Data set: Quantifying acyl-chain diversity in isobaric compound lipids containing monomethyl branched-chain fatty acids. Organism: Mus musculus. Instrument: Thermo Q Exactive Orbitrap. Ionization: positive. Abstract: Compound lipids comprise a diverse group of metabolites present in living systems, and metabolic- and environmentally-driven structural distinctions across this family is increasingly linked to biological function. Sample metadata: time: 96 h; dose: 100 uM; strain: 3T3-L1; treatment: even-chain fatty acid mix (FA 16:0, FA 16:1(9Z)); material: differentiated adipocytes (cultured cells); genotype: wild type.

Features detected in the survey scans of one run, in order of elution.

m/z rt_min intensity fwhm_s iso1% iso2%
850.7840 17.93 1.0e6 2 53 26
846.7540 17.93 5.4e5 2 67 -
876.8005 17.93 5.3e5 2 65 -
818.7227 17.93 4.9e5 2 47 -
534.4511 17.93 4.5e5 43 35 -
794.7217 17.93 4.3e5 2 63 -
728.5216 17.97 3.7e5 9 50 -
616.4937 17.97 4.2e5 7 43 9
593.4170 17.99 6.3e5 7 42 11
512.5031 18.05 2.0e6 8 35 6
697.5247 18.05 1.4e6 8 41 10
678.5056 18.05 8.9e5 9 44 10
597.4871 18.05 3.9e5 8 46 -
506.4197 18.07 5.2e5 62 - -
776.5193 18.08 4.2e5 14 - -
826.5348 18.08 8.0e5 9 52 17
429.3720 18.08 5.7e5 7 29 -
766.5373 18.10 2.3e6 8 49 -
642.6288 18.10 6.0e5 8 46 -
788.5191 18.10 4.6e5 7 - -
311.2574 18.11 7.4e5 11 21 -
716.5218 18.11 4.6e5 9 - -
623.5028 18.11 3.2e5 9 46 -
339.2887 18.14 8.6e5 13 25 -
726.5035 18.16 2.5e6 7 43 10
848.7688 18.16 5.7e5 6 - -
820.7378 18.16 4.8e5 6 54 -
794.4910 18.17 3.6e5 6 37 15
792.5538 18.20 1.0e6 7 56 -
924.2687 18.20 4.8e5 8 93 74
739.5126 18.20 4.5e5 6 44 -
791.5268 18.20 3.7e5 6 - -
742.5364 18.20 8.3e5 8 42 13
810.4779 18.21 4.1e5 17 - -
1453.0699 18.23 4.1e5 5 88 43
738.0279 18.23 3.3e5 4 - -
820.5067 18.24 1.1e6 12 55 -
1431.0889 18.24 5.5e5 5 93 36
820.7372 18.26 3.5e6 3 57 -
822.7516 18.26 3.4e6 3 56 -
